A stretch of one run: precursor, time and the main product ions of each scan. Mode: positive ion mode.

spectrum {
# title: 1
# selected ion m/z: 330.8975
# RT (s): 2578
98.984:168|176.989:15|240.866:34|257.880:21|258.877:184|
268.263:148|269.266:999|270.270:103|284.856:60|301.870:15|
302.867:225|303.868:11
}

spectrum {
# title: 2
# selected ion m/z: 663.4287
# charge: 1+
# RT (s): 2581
59.050:46|71.900:24|89.060:39|90.977:56|95.087:21|
265.253:24|639.994:26|663.431:999
}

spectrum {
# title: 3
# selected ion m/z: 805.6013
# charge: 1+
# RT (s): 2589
59.050:44|90.977:72|171.845:19|174.018:19|246.720:24|
358.170:21|454.107:19|464.355:19|571.450:22|766.906:23|
805.603:999
}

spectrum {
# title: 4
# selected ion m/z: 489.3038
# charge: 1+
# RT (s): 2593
86.097:5|90.977:18|270.876:15|272.872:18|334.804:20|
336.803:48|338.799:15|340.797:22|362.783:29|364.777:22|
366.776:22|409.230:31|431.177:6|489.301:999
}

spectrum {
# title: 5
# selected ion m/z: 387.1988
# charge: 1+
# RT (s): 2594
57.071:59|59.050:49|59.061:48|60.082:55|69.071:54|
90.977:64|149.024:246|191.031:69|212.952:194|230.963:55|
247.094:143|256.942:202|263.089:172|274.953:999|275.956:54|
278.114:52|287.147:898|292.965:46|297.168:49|321.141:77|
372.762:37|387.197:510
}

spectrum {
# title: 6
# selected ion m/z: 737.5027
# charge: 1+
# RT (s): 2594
59.050:35|90.977:49|156.952:22|222.804:22|737.502:999
}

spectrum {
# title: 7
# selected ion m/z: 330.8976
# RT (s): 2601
98.985:155|176.989:12|178.866:15|240.866:35|257.880:20|
258.877:197|268.263:160|269.267:999|270.270:102|284.856:56|
301.869:26|302.867:226|303.868:12
}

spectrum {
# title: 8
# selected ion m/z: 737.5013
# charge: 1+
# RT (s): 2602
59.050:33|90.977:87|97.050:18|207.918:19|429.067:22|
596.528:23|737.503:999
}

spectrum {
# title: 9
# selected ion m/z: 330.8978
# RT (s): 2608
98.984:160|178.866:11|240.866:32|257.880:21|258.877:166|
268.263:147|269.266:999|270.270:97|284.855:56|301.870:23|
302.867:192|303.867:11
}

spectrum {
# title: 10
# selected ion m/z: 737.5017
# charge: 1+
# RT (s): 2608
59.050:37|69.909:18|90.977:77|308.374:19|532.599:19|
737.501:999
}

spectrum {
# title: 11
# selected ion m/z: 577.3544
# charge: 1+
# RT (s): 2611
90.977:71|130.105:17|175.217:14|272.872:31|302.864:18|
453.252:21|497.278:60|505.327:22|577.352:999
}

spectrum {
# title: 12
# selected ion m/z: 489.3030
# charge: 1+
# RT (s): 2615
57.070:8|90.977:13|270.877:7|272.873:7|334.803:15|
336.803:34|338.799:18|340.797:19|352.792:5|362.780:25|
364.778:20|366.774:15|383.211:6|409.229:45|410.232:6|
445.266:5|489.300:999
}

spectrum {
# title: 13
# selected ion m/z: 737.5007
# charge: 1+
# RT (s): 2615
51.899:17|59.050:29|90.977:87|472.969:23|737.503:999
}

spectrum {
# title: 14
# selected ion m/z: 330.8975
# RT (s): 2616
98.984:155|176.989:11|178.865:16|240.866:33|257.880:21|
258.877:184|268.263:152|269.266:999|270.270:99|284.856:62|
301.870:20|302.867:222|303.866:16
}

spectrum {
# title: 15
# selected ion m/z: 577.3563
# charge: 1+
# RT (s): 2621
57.900:16|59.050:21|62.888:14|67.078:121|90.977:62|
239.095:18|272.873:27|300.867:21|302.867:22|497.275:68|
505.332:31|530.205:17|577.353:999
}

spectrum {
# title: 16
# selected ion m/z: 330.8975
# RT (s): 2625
98.984:159|176.988:15|178.866:10|240.866:33|257.880:20|
258.877:184|268.263:154|269.266:999|270.269:88|284.856:62|
301.870:19|302.867:224|303.868:13
}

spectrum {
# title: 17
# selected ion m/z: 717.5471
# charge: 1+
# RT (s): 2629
54.953:11|59.050:61|90.978:24|101.060:62|184.074:61|
215.970:15|359.357:12|468.127:16|642.752:15|717.551:999
}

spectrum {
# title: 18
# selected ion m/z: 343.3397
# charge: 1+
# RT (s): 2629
57.071:60|69.071:42|73.048:82|75.027:120|77.043:146|
79.022:58|81.071:39|83.086:43|91.058:293|93.037:334|
97.102:55|105.074:125|111.117:45|119.089:73|208.877:71|
243.085:43|270.877:62|274.873:80|282.244:999|282.279:79|
283.247:73|333.249:66
}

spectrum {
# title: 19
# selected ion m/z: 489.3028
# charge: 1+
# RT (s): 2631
89.060:8|90.977:16|270.877:7|272.872:9|334.804:16|
336.803:29|338.800:19|340.796:15|360.782:6|362.783:31|
363.781:6|364.779:22|366.775:17|409.228:47|410.231:5|
489.300:999
}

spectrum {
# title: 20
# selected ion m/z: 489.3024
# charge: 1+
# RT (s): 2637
59.050:6|90.977:9|234.994:6|270.876:7|272.872:15|
278.984:6|334.806:15|336.802:43|338.798:16|340.798:14|
360.784:8|362.781:32|363.784:6|364.778:22|366.777:13|
409.228:46|429.281:13|489.300:999
}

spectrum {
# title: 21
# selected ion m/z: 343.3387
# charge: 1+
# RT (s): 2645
57.071:67|61.011:49|71.086:43|73.047:80|75.027:135|
77.042:160|79.022:66|83.086:47|91.058:361|93.037:426|
97.101:73|105.073:143|119.089:70|208.876:78|243.084:61|
270.876:76|274.872:98|282.243:999|282.278:101|283.246:77|
329.322:48|333.248:65
}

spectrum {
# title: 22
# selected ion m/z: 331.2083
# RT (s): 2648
98.984:163|176.988:13|178.866:17|240.866:35|258.877:218|
259.877:16|268.263:121|269.267:805|270.270:110|284.856:80|
302.867:242|303.867:26|331.209:999
}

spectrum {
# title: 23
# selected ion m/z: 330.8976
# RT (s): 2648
98.985:156|178.866:11|240.866:35|257.880:18|258.877:178|
268.263:139|269.266:999|270.270:87|284.856:61|301.869:16|
302.867:217|303.868:13
}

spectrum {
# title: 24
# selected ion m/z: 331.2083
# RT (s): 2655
98.985:139|176.989:10|178.866:9|240.866:39|258.877:210|
259.877:19|268.263:124|269.267:825|270.270:112|284.856:64|
285.857:9|302.867:257|303.868:21|331.209:999
}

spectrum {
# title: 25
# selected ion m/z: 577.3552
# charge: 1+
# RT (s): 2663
59.050:18|89.061:19|90.977:64|172.937:16|272.873:27|
300.869:20|429.283:22|497.277:67|505.332:26|567.593:17|
577.353:999
}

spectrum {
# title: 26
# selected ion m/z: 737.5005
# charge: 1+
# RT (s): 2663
59.050:18|80.948:21|90.977:88|336.015:21|737.502:999
}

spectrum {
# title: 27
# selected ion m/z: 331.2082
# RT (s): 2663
98.985:159|176.938:9|176.989:16|178.866:14|222.855:9|
240.866:42|258.877:227|259.878:20|268.263:129|269.267:851|
270.270:119|284.856:71|285.857:10|302.867:259|303.867:25|
331.209:999
}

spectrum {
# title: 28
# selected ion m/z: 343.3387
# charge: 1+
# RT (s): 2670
57.071:46|67.036:52|71.086:45|73.047:76|75.027:101|
77.042:138|79.022:51|83.086:41|91.058:318|93.037:363|
95.086:49|97.102:62|105.073:145|119.089:43|208.877:65|
243.084:66|270.877:71|274.872:87|282.243:999|282.278:97|
283.246:93|333.249:54
}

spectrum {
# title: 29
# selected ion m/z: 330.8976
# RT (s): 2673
98.984:172|176.989:12|178.866:11|240.866:29|257.879:16|
258.877:182|259.878:10|268.263:148|269.266:999|270.270:85|
284.856:60|301.870:21|302.866:220
}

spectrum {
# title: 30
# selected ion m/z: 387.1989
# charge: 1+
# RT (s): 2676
57.071:40|59.061:53|60.082:81|69.071:45|90.977:74|
111.117:40|149.023:264|191.032:78|212.953:216|230.964:48|
247.094:163|256.942:210|263.089:179|274.953:999|275.957:46|
278.113:60|287.147:949|297.168:50|321.142:63|342.797:43|
372.764:50|387.197:530
}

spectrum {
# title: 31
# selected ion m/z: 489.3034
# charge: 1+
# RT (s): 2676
59.050:6|86.097:6|90.977:18|270.877:14|272.873:6|
334.805:9|336.803:44|337.804:6|338.800:17|340.797:9|
352.796:6|360.785:8|362.783:32|364.777:8|366.776:9|
409.230:40|489.300:999
}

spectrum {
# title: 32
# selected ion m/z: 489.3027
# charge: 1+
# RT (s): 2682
89.060:7|90.977:24|270.876:6|272.873:5|334.805:14|
336.802:35|337.803:6|338.224:5|338.800:18|340.797:14|
362.780:20|364.779:19|366.776:23|373.136:7|383.211:7|
409.227:36|489.300:999
}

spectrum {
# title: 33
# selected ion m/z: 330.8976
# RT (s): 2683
98.985:156|176.989:10|178.866:14|240.866:32|257.880:18|
258.877:196|268.263:141|269.266:999|270.269:103|284.856:66|
301.869:21|302.867:232|303.867:17
}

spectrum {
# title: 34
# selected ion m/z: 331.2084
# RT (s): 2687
98.984:162|176.989:12|178.866:14|240.866:36|258.877:205|
259.877:19|268.263:113|269.266:806|270.270:120|284.856:64|
302.866:252|303.866:26|331.208:999
}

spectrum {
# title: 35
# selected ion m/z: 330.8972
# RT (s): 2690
98.985:150|176.989:13|178.866:13|240.866:36|257.880:17|
258.877:174|268.263:145|269.267:999|270.270:87|284.856:66|
301.870:25|302.867:212|303.868:12
}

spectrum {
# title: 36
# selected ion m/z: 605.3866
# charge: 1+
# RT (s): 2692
57.070:11|80.948:14|90.977:42|164.038:9|222.997:11|
272.870:14|280.262:21|330.864:11|356.827:18|364.781:14|
366.780:11|542.311:12|587.732:12|598.873:11|605.387:999
}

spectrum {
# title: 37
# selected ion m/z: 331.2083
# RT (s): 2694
66.909:12|66.913:9|98.985:159|174.992:10|176.990:10|
178.865:16|222.855:10|240.866:37|258.877:205|259.878:17|
268.263:110|269.267:818|270.270:125|284.856:66|302.867:237|
303.867:21|331.209:999
}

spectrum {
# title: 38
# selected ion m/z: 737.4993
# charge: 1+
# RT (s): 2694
59.050:25|80.948:21|90.977:86|170.043:18|440.812:20|
593.143:19|732.858:19|734.012:20|737.502:999
}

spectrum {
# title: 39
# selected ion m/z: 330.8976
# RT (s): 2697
98.984:155|176.989:11|178.866:15|240.866:27|257.880:14|
258.877:163|268.263:142|269.267:999|270.270:92|284.856:49|
301.870:21|302.867:198
}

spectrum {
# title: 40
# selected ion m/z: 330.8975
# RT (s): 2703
98.984:162|176.989:11|178.866:14|240.866:30|257.881:18|
258.877:183|259.879:11|268.263:144|269.267:999|270.270:90|
284.856:63|301.870:24|302.867:223|303.868:13
}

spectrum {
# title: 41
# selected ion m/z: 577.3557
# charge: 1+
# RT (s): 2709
90.977:67|119.099:18|272.873:23|290.244:20|300.867:27|
338.850:15|497.276:71|531.233:19|577.353:999
}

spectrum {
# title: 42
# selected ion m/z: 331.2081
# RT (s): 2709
98.985:148|176.989:12|178.866:17|240.866:38|258.877:221|
259.877:20|268.263:127|269.267:778|270.270:112|284.856:72|
302.867:265|303.867:30|331.209:999
}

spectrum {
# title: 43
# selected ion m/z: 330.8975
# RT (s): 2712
98.984:160|174.992:11|176.989:12|178.866:14|240.866:30|
257.880:18|258.877:181|268.263:148|269.267:999|270.270:97|
284.856:59|301.870:22|302.867:217|303.868:11
}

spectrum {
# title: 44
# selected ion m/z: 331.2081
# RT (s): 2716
67.074:16|98.985:149|176.989:11|178.866:12|240.866:33|
258.877:191|259.877:19|268.263:123|269.267:834|270.270:111|
284.856:60|302.867:250|303.867:29|331.209:999
}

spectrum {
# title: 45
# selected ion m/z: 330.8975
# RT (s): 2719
98.985:146|176.989:10|178.866:13|240.867:32|257.880:18|
258.877:188|259.876:13|268.263:155|269.267:999|270.270:97|
284.856:62|301.870:20|302.867:243|303.869:11
}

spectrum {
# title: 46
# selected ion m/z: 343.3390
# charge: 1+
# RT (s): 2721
57.071:61|66.906:55|71.086:49|73.047:113|75.027:146|
77.042:169|79.021:55|83.086:44|91.058:387|93.037:436|
97.102:71|105.073:171|111.117:49|119.089:77|208.876:72|
243.083:75|270.876:94|274.872:75|282.243:999|282.279:108|
283.246:79|333.248:65
}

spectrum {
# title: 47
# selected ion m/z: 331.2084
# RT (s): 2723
98.985:166|176.938:9|176.989:17|178.866:19|240.866:44|
258.877:243|259.877:22|268.263:118|269.267:791|270.270:118|
284.856:75|302.867:271|303.867:32|331.209:999
}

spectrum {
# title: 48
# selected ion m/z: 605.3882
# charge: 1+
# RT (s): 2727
57.071:14|59.050:29|80.948:17|90.977:62|99.991:13|
102.117:13|317.831:13|371.210:13|382.079:13|470.569:13|
605.386:999
}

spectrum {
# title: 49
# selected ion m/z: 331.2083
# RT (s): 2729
98.985:147|176.988:15|178.866:13|240.866:31|258.877:183|
259.877:12|268.263:105|269.267:848|270.270:112|284.856:58|
302.867:229|303.868:24|331.209:999
}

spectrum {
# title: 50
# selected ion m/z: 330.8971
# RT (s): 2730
98.984:140|176.989:11|178.865:14|240.866:36|257.881:20|
258.877:196|259.877:13|268.263:144|269.267:999|270.270:94|
284.856:63|301.869:22|302.867:224|303.868:12
}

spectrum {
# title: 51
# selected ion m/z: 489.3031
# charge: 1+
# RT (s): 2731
71.086:7|90.977:16|270.875:14|272.873:6|334.804:19|
336.802:50|338.803:27|340.797:16|352.793:5|360.783:13|
362.784:38|364.780:23|366.777:18|409.228:36|489.300:999
}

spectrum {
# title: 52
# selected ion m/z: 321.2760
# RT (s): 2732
83.086:14|84.960:29|135.117:25|140.952:15|142.949:14|
158.963:27|160.959:15|176.938:28|182.863:25|212.827:42|
230.837:146|244.864:37|248.848:73|254.882:26|262.873:292|
268.848:14|274.827:64|288.853:58|292.838:999|293.838:106|
306.863:231|307.868:14
}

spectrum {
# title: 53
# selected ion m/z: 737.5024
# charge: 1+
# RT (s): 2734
59.050:46|60.074:17|80.949:17|90.977:124|184.074:23|
522.542:18|737.502:999
}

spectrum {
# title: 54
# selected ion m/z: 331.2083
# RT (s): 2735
67.077:10|98.984:159|176.989:18|178.866:12|240.866:37|
258.877:214|259.876:17|268.263:126|269.267:801|270.270:110|
284.856:55|302.867:236|303.867:20|331.209:999
}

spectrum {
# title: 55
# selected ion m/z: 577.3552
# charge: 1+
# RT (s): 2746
90.977:114|155.873:16|272.872:32|355.177:19|356.824:16|
487.317:29|497.275:36|505.328:27|548.625:17|577.352:999
}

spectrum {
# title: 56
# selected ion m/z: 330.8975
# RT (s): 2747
98.984:161|176.989:12|178.865:15|240.866:28|257.880:22|
258.877:168|268.263:144|269.266:999|270.269:95|284.855:57|
301.870:15|302.866:225|303.866:13
}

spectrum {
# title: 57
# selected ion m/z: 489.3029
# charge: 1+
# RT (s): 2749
57.071:7|90.977:15|270.876:15|272.873:18|334.805:20|
336.804:44|338.799:19|340.797:20|352.793:6|360.783:6|
362.781:30|364.778:18|366.777:25|409.229:40|429.281:15|
431.174:5|489.300:999
}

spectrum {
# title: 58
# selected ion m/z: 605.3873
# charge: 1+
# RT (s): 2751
90.977:50|117.882:11|184.075:12|368.778:13|605.387:999
}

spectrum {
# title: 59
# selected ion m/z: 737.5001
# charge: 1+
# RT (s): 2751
59.050:33|90.977:112|101.868:19|213.107:19|221.780:19|
286.794:23|523.166:20|583.923:22|737.503:999
}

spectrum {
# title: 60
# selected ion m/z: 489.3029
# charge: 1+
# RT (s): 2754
90.977:17|270.875:18|272.871:16|274.870:5|334.808:25|
336.803:48|338.801:27|340.796:23|352.795:5|360.783:6|
362.781:34|364.777:23|366.776:23|409.228:49|489.300:999
}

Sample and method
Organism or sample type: Bathymodiolus gladius
Instrument: Q Exactive
Preparation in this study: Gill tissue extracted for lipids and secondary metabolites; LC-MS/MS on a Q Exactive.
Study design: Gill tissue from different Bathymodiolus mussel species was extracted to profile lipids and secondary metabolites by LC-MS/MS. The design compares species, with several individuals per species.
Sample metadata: material: gill tissue
Dataset: Bathymodiolus comp
Keywords: metabolomics
